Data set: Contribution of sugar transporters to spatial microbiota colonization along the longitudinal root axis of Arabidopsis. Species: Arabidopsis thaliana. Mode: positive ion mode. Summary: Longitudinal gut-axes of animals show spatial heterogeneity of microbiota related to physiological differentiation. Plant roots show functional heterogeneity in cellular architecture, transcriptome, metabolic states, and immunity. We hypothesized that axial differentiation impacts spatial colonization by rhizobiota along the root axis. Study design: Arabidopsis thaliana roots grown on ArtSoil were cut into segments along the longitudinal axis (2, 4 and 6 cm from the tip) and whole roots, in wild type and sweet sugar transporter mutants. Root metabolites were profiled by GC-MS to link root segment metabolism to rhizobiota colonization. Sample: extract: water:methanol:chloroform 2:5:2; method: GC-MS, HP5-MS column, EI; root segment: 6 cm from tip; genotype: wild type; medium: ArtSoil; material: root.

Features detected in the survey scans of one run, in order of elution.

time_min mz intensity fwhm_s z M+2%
17.79 129.033 6.8e3 2 - -
17.79 191.085 6.4e3 2 1 10
17.79 130.065 4.1e3 2 - -
17.79 210.995 4.0e3 2 - -
17.79 89.039 4.0e3 2 - -
17.79 161.080 3.9e3 2 - -
17.79 189.070 2.8e3 2 - -
17.79 117.032 2.7e3 2 - -
17.80 471.147 1.1e4 2 1 21
17.80 314.085 5.5e3 2 - -
17.80 101.038 3.6e3 2 - -
17.80 221.077 2.9e3 2 - -
17.80 225.045 2.9e3 2 - -
17.80 283.034 2.7e3 2 1 -
17.86 290.115 2.9e3 2 - -
17.86 470.133 3.5e3 2 1 -
17.89 61.025 3.1e3 1 - -
17.89 129.083 3.0e3 1 - -
17.89 285.268 6.2e3 2 - -
17.90 69.067 3.4e3 5 - -
17.93 387.129 1.3e4 2 1 23
17.93 299.061 9.9e3 2 1 15
17.93 217.091 6.4e3 7 1 -
17.93 315.092 4.7e3 3 1 -
17.93 357.100 2.9e3 2 - -
17.97 217.085 4.6e3 2 - -
17.99 129.053 6.4e3 2 - -
17.99 111.041 2.7e3 2 - -
18.00 217.089 5.8e3 4 - -
18.06 292.126 5.1e3 2 - -
18.06 305.130 4.0e3 2 1 17
18.06 217.096 1.4e4 2 - -
18.06 204.093 9.2e3 2 1 -
18.06 292.123 5.9e3 1 1 17
18.06 375.134 3.5e3 2 1 19
18.06 219.108 2.9e3 1 - -
18.06 129.061 2.8e3 1 - -
18.06 129.066 3.1e3 2 - -
18.07 239.171 3.5e3 2 1 -
18.12 400.975 2.3e4 2 1 26
18.12 266.994 2.2e4 2 - -
18.12 149.051 2.0e4 2 - -
18.12 326.960 1.7e4 2 1 24
18.12 369.111 1.5e4 2 1 26
18.12 324.980 1.4e4 2 - -
18.12 265.018 1.0e4 2 1 -
18.12 474.992 9.4e3 2 1 36
18.12 398.995 9.3e3 2 1 -
18.12 460.943 9.3e3 2 1 28
18.12 458.961 6.9e3 2 1 -
18.12 205.047 6.9e3 1 - -
18.12 279.063 6.9e3 2 1 -
18.12 489.045 6.3e3 2 1 38
18.12 133.043 5.6e3 1 - -
18.12 507.087 5.5e3 2 1 -
18.12 299.059 4.9e3 3 - -
18.12 131.063 4.5e3 2 - -
18.12 413.044 4.4e3 2 - -
18.12 268.990 4.3e3 2 - -
18.12 248.982 4.1e3 1 1 49
18.12 359.052 3.7e3 2 - -
18.12 487.062 3.7e3 2 1 -
18.12 532.976 3.4e3 2 1 -
18.12 384.953 3.1e3 2 - -
18.12 725.141 2.8e3 2 - -
18.12 356.224 2.7e3 1 - -
18.12 339.030 7.4e3 2 1 -
18.12 131.031 7.3e3 4 1 -
18.12 534.958 6.3e3 2 1 37
18.12 307.146 5.9e3 2 1 13
18.12 267.993 5.8e3 1 - -
18.12 421.195 5.7e3 2 1 18
18.12 262.121 4.5e3 2 - -
18.12 145.081 4.0e3 2 - -
18.12 225.040 3.5e3 2 - -
18.12 594.924 3.0e3 2 1 54
18.12 191.085 2.2e4 2 1 11
18.12 331.147 2.1e4 2 1 17
18.12 205.096 1.0e4 2 - -
18.12 259.110 9.0e3 2 1 -
18.12 319.147 6.5e3 2 - -
18.12 305.133 5.4e3 3 - -
18.12 103.054 5.2e3 3 1 -
18.12 117.032 4.8e3 3 - -
18.12 129.055 4.0e3 2 - -
18.12 325.978 3.9e3 2 - -
18.12 209.090 3.5e3 1 1 -
18.12 169.063 3.3e3 2 - -
18.12 97.026 2.8e3 2 - -
18.13 189.070 4.7e3 2 - -
18.13 91.051 1.3e4 2 1 -
18.15 299.062 4.0e3 2 1 -
18.25 117.033 4.8e3 2 1 12
18.28 259.109 3.8e3 2 1 15
18.28 332.148 3.0e3 2 - -
18.29 191.085 8.8e3 2 1 10
18.29 331.146 7.5e3 2 - -
18.29 319.146 5.1e3 2 1 21
18.29 307.146 4.0e3 2 1 13
18.29 262.119 3.9e3 2 1 -
18.29 205.098 3.7e3 2 - -
18.29 217.097 1.6e4 2 1 10
18.29 421.193 2.9e3 2 1 23
18.34 305.132 2.7e3 3 - -
18.34 103.053 4.5e3 3 - -
18.34 319.145 3.8e3 3 - -
18.34 307.145 3.6e3 2 1 12
18.34 217.097 1.4e4 2 - -
18.34 191.085 7.0e3 3 - -
18.34 331.145 5.8e3 2 - -
18.34 259.109 3.0e3 2 - -
18.36 117.034 2.8e3 6 - -
18.37 182.070 9.9e3 2 - -
18.37 189.070 3.7e3 2 - -
18.37 218.099 3.6e3 3 - -
18.37 361.156 1.4e4 2 1 17
18.37 169.063 8.9e3 2 1 -
18.37 183.076 5.7e3 2 - -
18.37 129.066 3.8e3 8 - -
18.40 129.033 3.3e3 8 - -
18.41 331.147 1.0e4 1 1 18
18.41 197.057 1.0e4 1 1 7
18.41 270.101 5.4e3 2 - -
18.41 173.057 4.0e3 1 - -
18.41 233.096 3.6e3 2 - -
18.43 432.186 2.8e3 2 - -
18.43 299.062 2.4e4 2 1 14
18.43 387.130 1.9e4 2 1 -
18.43 389.118 8.6e3 2 - -
18.43 191.086 6.5e3 4 1 -
18.43 343.145 3.0e3 2 - -
18.43 749.260 2.8e3 2 1 43
18.43 433.190 2.8e3 2 - -
18.43 133.011 2.9e3 9 - -
18.43 305.131 2.8e3 4 - -
18.46 205.095 3.1e3 2 - -
18.46 105.030 1.6e4 2 1 -
18.46 77.028 6.0e3 1 - -
18.46 179.047 2.8e3 2 1 -
18.46 133.010 2.7e3 3 - -
18.52 221.077 1.3e4 2 1 16
18.52 295.093 7.9e3 2 1 -
18.52 369.110 5.0e3 2 - -
18.52 355.059 2.9e3 3 1 -
18.53 204.093 1.4e4 2 1 11
18.53 361.155 5.1e3 2 1 23
18.53 217.093 8.7e3 4 - -
18.56 78.030 4.3e3 2 - -
18.73 78.031 4.1e3 3 - -
18.75 78.026 4.5e3 77 - -
18.77 165.123 3.1e3 2 1 -
18.81 105.066 3.1e3 2 1 -
18.81 131.081 2.7e3 2 - -
18.84 169.063 3.7e3 2 1 -
18.84 361.157 1.9e4 2 1 17
18.84 275.141 3.4e3 2 - -
18.84 243.115 2.9e3 1 1 -
18.84 271.109 2.8e3 2 1 21
18.85 166.063 1.7e4 2 1 -
18.85 240.078 2.7e3 2 - -
18.85 129.033 2.7e3 7 - -
18.92 83.083 7.4e3 2 - -
18.92 61.010 3.6e3 2 - -
18.92 101.038 3.2e3 2 - -
18.92 125.128 2.7e3 2 - -
18.92 97.098 1.1e4 2 1 -
18.92 363.172 1.0e4 2 1 17
18.92 191.086 8.3e3 2 1 -
18.92 69.068 7.3e3 2 - -
18.92 401.369 7.2e3 2 1 8
18.92 93.035 6.4e3 2 - -
18.92 103.054 6.1e3 2 1 -
18.92 129.063 5.5e3 2 - -
18.92 111.113 5.4e3 2 1 -
18.92 319.147 4.9e3 2 - -
18.92 71.083 4.6e3 2 1 -
18.92 91.053 3.8e3 2 - -
18.92 85.098 3.5e3 2 - -
18.92 67.052 3.4e3 2 - -
18.92 155.083 3.1e3 2 - -
18.92 183.078 3.0e3 2 - -
18.92 115.054 2.9e3 2 - -
18.92 81.067 2.9e3 2 - -
18.92 273.125 1.2e4 1 - -
18.92 117.068 6.7e3 2 - -
18.92 157.065 5.8e3 2 - -
18.92 257.095 4.5e3 2 1 -
18.92 89.039 4.3e3 2 1 -
18.92 309.341 2.9e3 2 1 -
18.92 245.129 2.7e3 1 - -
18.93 129.067 4.3e3 4 - -
18.97 78.032 5.5e3 20 - -
18.97 167.030 2.6e3 2 - -
18.98 253.009 3.0e3 10 - -
18.99 172.110 1.7e4 2 1 6
18.99 84.078 1.1e4 2 - -
18.99 169.063 9.2e3 2 - -
18.99 243.114 8.0e3 2 1 -
18.99 129.067 7.9e3 2 - -
18.99 271.109 7.1e3 2 1 -
18.99 129.033 6.2e3 2 - -
18.99 319.147 5.5e3 2 - -
18.99 143.050 3.3e3 2 - -
18.99 305.131 3.2e3 2 - -
18.99 184.072 2.8e3 2 - -
18.99 100.072 2.7e3 2 - -
18.99 189.070 5.3e3 2 - -
18.99 117.034 4.5e3 2 - -
18.99 157.063 3.3e3 3 - -
18.99 82.064 3.2e3 2 - -
18.99 200.104 3.2e3 2 - -
19.01 205.091 5.1e3 1 - -
19.01 117.028 3.1e3 1 - -
19.01 149.050 1.9e4 2 - -
19.01 326.961 1.9e4 2 1 24
19.01 577.108 1.7e4 2 1 44
19.01 324.979 1.6e4 2 1 -
19.01 265.018 1.2e4 2 1 -
19.01 460.941 1.0e4 2 1 29
19.01 474.990 8.7e3 2 1 31
19.01 489.043 7.5e3 2 1 38
19.01 205.048 7.2e3 2 - -
19.01 534.957 6.9e3 2 1 38
19.01 458.959 6.3e3 2 1 -
19.01 133.043 6.1e3 3 - -
19.01 145.082 4.5e3 2 - -
19.01 413.043 4.3e3 2 - -
19.01 191.020 4.2e3 2 - -
19.01 299.056 4.0e3 2 1 22
19.01 225.039 3.6e3 2 - -
19.01 248.982 3.6e3 2 - -
19.01 487.060 3.3e3 2 1 -
19.01 353.077 3.0e3 2 1 -
19.01 799.158 2.8e3 2 - -
19.01 150.048 2.7e3 3 - -
19.01 369.110 1.8e4 2 1 29
19.01 398.995 1.1e4 2 1 -
19.01 279.062 8.7e3 2 - -
19.01 339.030 8.3e3 2 1 -
19.01 225.042 3.9e3 2 - -
19.01 532.974 3.8e3 2 1 -
19.01 384.953 3.2e3 2 - -
19.01 594.922 3.1e3 2 1 45
19.01 473.011 3.0e3 2 1 -
19.01 322.998 2.9e3 2 - -
19.01 280.066 2.9e3 2 - -
19.02 266.016 3.1e3 2 - -
19.08 361.157 4.0e3 2 1 -
19.15 218.094 2.7e3 1 - -
19.16 361.156 1.0e4 2 1 18
19.17 204.093 1.6e4 3 - -
19.17 129.033 4.0e3 3 - -
19.17 129.066 3.9e3 3 - -
19.17 263.106 2.8e3 2 1 -
19.17 331.147 1.5e4 2 1 19
19.17 217.096 1.5e4 2 - -
19.17 183.078 1.3e4 2 1 6
19.17 169.062 5.8e3 2 1 -
19.17 233.095 5.1e3 2 1 -
19.17 191.085 5.1e3 4 - -
19.17 173.057 5.0e3 2 1 14
19.17 189.070 4.9e3 2 1 -
19.17 205.096 4.2e3 3 - -
19.17 103.053 3.9e3 3 - -
19.17 218.103 5.0e3 2 - -
19.17 219.110 4.4e3 1 - -
19.17 259.109 2.9e3 2 1 -
19.18 78.031 4.3e3 6 - -
19.19 78.033 4.4e3 3 - -
19.22 371.285 7.4e3 2 1 9
19.22 450.196 3.1e3 2 1 -
19.35 217.090 8.6e3 21 - -
19.35 361.156 6.6e3 2 1 15
19.35 254.106 5.8e3 2 1 -
19.35 169.063 2.7e3 2 - -
19.40 221.078 1.1e4 2 1 16
19.40 295.093 5.1e3 2 - -
19.40 369.110 4.3e3 2 1 23
19.40 282.043 2.7e3 12 - -
19.44 129.066 3.3e3 2 - -
19.44 219.114 5.8e3 2 - -
19.44 535.210 5.5e3 2 1 25
19.45 117.067 6.1e3 2 - -
19.46 117.033 1.6e4 2 1 6
19.46 397.337 9.5e3 1 1 10
19.46 129.033 8.2e3 2 - -
19.47 412.361 3.3e3 1 1 -
19.52 253.008 3.8e3 28 - -
19.58 133.017 2.6e3 2 - -
19.61 217.085 6.3e3 5 - -
19.64 361.156 4.8e3 2 1 16
19.65 227.102 3.0e3 1 - -
19.66 133.014 3.0e3 2 - -
19.78 78.032 5.0e3 35 - -
19.83 368.142 8.3e3 2 - -
19.83 66.019 3.5e3 3 - -
19.83 188.068 2.7e3 1 - -
19.84 116.025 2.0e4 2 - -
19.84 140.059 1.9e4 2 - -
19.84 367.151 1.8e4 2 - -
19.84 359.140 1.5e4 2 - -
19.84 154.072 1.3e4 2 - -
19.84 187.070 1.3e4 2 - -
19.84 116.055 9.4e3 2 - -
19.84 97.029 9.3e3 2 - -
19.84 87.023 9.2e3 2 - -
19.84 343.142 9.1e3 2 - -
19.84 99.055 7.3e3 2 - -
19.84 211.070 6.5e3 1 - -
19.84 380.154 5.5e3 2 - -
19.84 421.187 5.4e3 2 - -
19.84 60.029 5.3e3 2 - -
19.84 382.165 5.1e3 1 - -
19.84 176.049 5.0e3 2 - -
19.84 71.017 4.7e3 1 - -
19.84 88.031 4.1e3 2 - -
19.84 311.111 3.9e3 1 - -
19.84 73.373 3.6e3 2 - -
19.84 517.197 3.5e3 2 - -
19.84 217.554 3.2e3 1 - -
19.84 723.289 3.2e3 2 - -
19.84 351.143 3.2e3 1 - -
19.84 80.053 3.2e3 1 - -
19.84 237.088 2.7e3 1 - -
19.84 134.010 2.3e4 2 - -
19.84 228.119 2.3e4 2 - -
19.84 145.062 2.3e4 1 1 -
19.84 256.086 2.3e4 2 - -
19.84 91.054 2.2e4 2 - -
19.84 116.028 2.1e4 2 - -
19.84 72.037 2.1e4 2 - -
19.84 76.028 2.0e4 2 - -
19.84 275.105 2.0e4 2 1 -
19.84 134.042 2.0e4 2 - -
19.84 265.099 2.0e4 2 1 -
19.84 465.209 1.9e4 2 - -
19.84 360.148 1.9e4 2 - -
19.84 148.169 1.8e4 2 - -
19.84 101.002 1.8e4 2 - -
19.84 115.046 1.8e4 2 - -
19.84 377.151 1.8e4 2 - -
19.84 167.052 1.7e4 2 - -
19.84 99.024 1.7e4 2 - -
19.84 135.020 1.6e4 1 - -
19.84 209.025 1.6e4 2 - -
19.84 239.053 1.6e4 2 1 -
19.84 277.137 1.6e4 2 - -
19.84 83.012 1.6e4 2 - -
19.84 375.163 1.5e4 2 - -
19.84 83.045 1.5e4 2 - -
19.84 161.074 1.5e4 2 - -
19.84 202.083 1.5e4 2 - -
19.84 77.023 1.5e4 2 - -
19.84 433.190 1.5e4 2 - -
19.84 440.366 1.4e4 1 - -
19.84 481.214 1.4e4 2 1 25
19.84 102.044 1.4e4 2 - -
19.84 467.199 1.4e4 2 1 33
19.84 335.143 1.3e4 2 1 -
19.84 61.011 1.2e4 2 - -
19.84 85.039 1.2e4 2 - -
19.84 379.151 1.2e4 2 - -
19.84 118.995 1.2e4 2 - -
19.84 466.204 1.1e4 2 - -
19.84 182.067 1.1e4 2 - -
19.84 97.028 1.1e4 2 - -
19.84 381.162 1.1e4 2 - -
19.84 263.099 1.0e4 2 1 -
19.84 378.155 1.0e4 2 - -
19.84 125.038 1.0e4 2 - -
19.84 114.043 9.7e3 2 - -
19.84 67.052 9.6e3 2 - -
19.84 393.164 9.4e3 2 - -
19.84 270.102 9.2e3 3 - -
19.84 376.161 8.6e3 1 - -
19.84 449.189 8.3e3 2 - -
19.84 310.116 8.1e3 2 2 -
19.84 87.058 8.0e3 2 - -
19.84 301.119 7.6e3 2 - -
19.84 287.104 7.6e3 2 - -
19.84 565.249 7.4e3 2 1 -
19.84 278.124 7.3e3 2 - -
19.84 405.159 7.3e3 2 - -
19.84 213.072 7.2e3 2 - -
19.84 284.112 7.2e3 2 - -
19.84 128.057 7.2e3 2 - -
19.84 434.191 7.1e3 2 - -
19.84 359.053 6.8e3 2 - -
19.84 391.166 6.7e3 2 - -
19.84 269.093 6.2e3 2 - -
19.84 323.144 6.0e3 1 - -
19.84 288.111 5.7e3 2 - -
19.84 73.330 5.6e3 2 - -
19.84 315.117 5.4e3 1 - -
19.84 67.016 5.2e3 2 - -
19.84 330.135 4.6e3 2 - -
19.84 65.037 4.6e3 2 - -
19.84 475.201 4.5e3 2 - -
19.84 525.219 4.5e3 2 - -
19.84 95.041 4.3e3 2 - -
